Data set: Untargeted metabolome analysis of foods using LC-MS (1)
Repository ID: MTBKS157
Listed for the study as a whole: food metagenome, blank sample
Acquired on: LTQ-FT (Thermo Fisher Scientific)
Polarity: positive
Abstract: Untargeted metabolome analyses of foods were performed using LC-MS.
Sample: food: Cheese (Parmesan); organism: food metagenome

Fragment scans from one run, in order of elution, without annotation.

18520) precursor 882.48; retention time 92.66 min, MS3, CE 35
mz = { 265.0666, 267.1142, 291.1489, 306.6982, 317.4110, 326.9639, 336.0724, 352.8993, 395.0005, 441.3941, 469.4644, 475.5164, 485.2649, 494.9792, 573.5552, 661.6415, 687.5122, 749.3087, 793.4025, 837.5414, 838.3906, 863.0060 };
I = { 282, 303, 698, 278, 281, 226, 231, 1000, 696, 303, 635, 229, 817, 810, 226, 720, 691, 499, 738, 634, 819, 191 };

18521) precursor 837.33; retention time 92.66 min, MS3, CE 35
mz = { 343.4976, 353.4191, 404.8444, 705.5491 };
I = { 1000, 250, 418, 622 };

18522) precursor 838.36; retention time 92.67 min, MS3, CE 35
mz = { 291.3426, 299.2518, 311.0525, 335.0620, 353.1791, 387.0499, 397.2114, 421.0966, 429.8853, 441.1649, 459.6332, 573.3948, 601.5559, 617.2800, 705.6411, 711.1830, 712.5539, 731.6071, 749.3007, 792.9849, 793.8737, 819.2309 };
I = { 385, 575, 309, 550, 224, 244, 212, 324, 225, 291, 246, 590, 228, 193, 296, 440, 297, 245, 255, 753, 1000, 874 };

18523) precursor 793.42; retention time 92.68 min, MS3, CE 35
mz = { 279.0118, 289.3843, 291.4421, 311.3699, 317.0435, 334.9543, 397.3682, 513.5099, 555.0278, 557.4778, 629.4753, 636.8062, 667.3423, 687.0650, 749.2595, 775.2331 };
I = { 276, 153, 673, 120, 359, 304, 273, 282, 213, 138, 284, 115, 355, 238, 1000, 305 };

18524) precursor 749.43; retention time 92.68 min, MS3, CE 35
mz = { 265.1198, 291.0442, 299.4188, 343.5693, 352.7493, 367.1621, 470.4794, 517.5883, 570.3904, 599.2785, 623.4421 };
I = { 286, 210, 272, 566, 951, 419, 227, 276, 277, 368, 1000 };

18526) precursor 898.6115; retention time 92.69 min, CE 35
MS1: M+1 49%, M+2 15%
mz = { 291.3479, 292.3575, 309.2385, 335.0997, 353.1588, 397.2127, 441.1246, 449.1605, 485.0420, 529.0842, 573.1194, 617.3757, 755.3846, 793.3500, 837.3749, 838.2731, 881.3831, 882.3909 };
I = { 59, 21, 40, 42, 38, 53, 42, 24, 38, 32, 28, 32, 26, 29, 39, 25, 1000, 562 };

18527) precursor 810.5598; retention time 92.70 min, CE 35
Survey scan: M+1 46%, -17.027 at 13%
mz = { 317.1969, 335.1869, 353.2310, 485.3502, 661.3091, 705.3704, 749.3796, 793.3600 };
I = { 21, 20, 44, 21, 25, 32, 51, 1000 };

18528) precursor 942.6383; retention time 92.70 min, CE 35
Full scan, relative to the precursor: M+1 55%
mz = { 291.0913, 309.0729, 317.2876, 335.1498, 347.2506, 353.0542, 485.3336, 517.2787, 529.2139, 617.0417, 643.2711, 749.4232, 775.2376, 779.7136, 780.8661, 799.4478, 837.4763, 881.5217, 925.5114 };
I = { 36, 45, 26, 50, 37, 25, 41, 37, 21, 34, 24, 36, 30, 160, 26, 38, 46, 40, 1000 };

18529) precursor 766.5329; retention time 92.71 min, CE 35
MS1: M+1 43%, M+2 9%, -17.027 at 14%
mz = { 264.9526, 291.2563, 309.1686, 317.1748, 323.2822, 335.1910, 353.0947, 397.1263, 623.3022, 705.4421, 749.3782 };
I = { 38, 68, 21, 24, 22, 61, 34, 21, 49, 74, 1000 };

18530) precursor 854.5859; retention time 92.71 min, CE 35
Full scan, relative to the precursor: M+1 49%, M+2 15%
mz = { 291.2766, 292.2110, 309.0695, 335.1621, 336.1499, 353.1843, 750.5321, 794.3172, 838.3958, 839.4156 };
I = { 24, 31, 22, 30, 20, 21, 29, 42, 1000, 185 };

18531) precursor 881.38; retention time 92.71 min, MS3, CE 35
mz = { 291.1827, 335.0289, 352.8028, 397.3301, 441.4113, 643.2482, 731.1238, 749.9510, 754.8182, 793.4710, 837.3282 };
I = { 775, 438, 346, 918, 1000, 844, 500, 154, 657, 899, 570 };

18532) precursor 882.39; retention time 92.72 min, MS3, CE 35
mz = { 247.2939, 265.0068, 289.3409, 291.0696, 304.9982, 308.7688, 309.4013, 335.2944, 353.1008, 397.4786, 469.1671, 485.1691, 502.7756, 529.1360, 556.9222, 573.5435, 583.6528, 617.4952, 793.5353, 837.5168, 862.8328, 864.5383 };
I = { 485, 447, 343, 1000, 140, 403, 414, 571, 737, 232, 241, 974, 204, 415, 245, 396, 212, 468, 271, 365, 338, 209 };
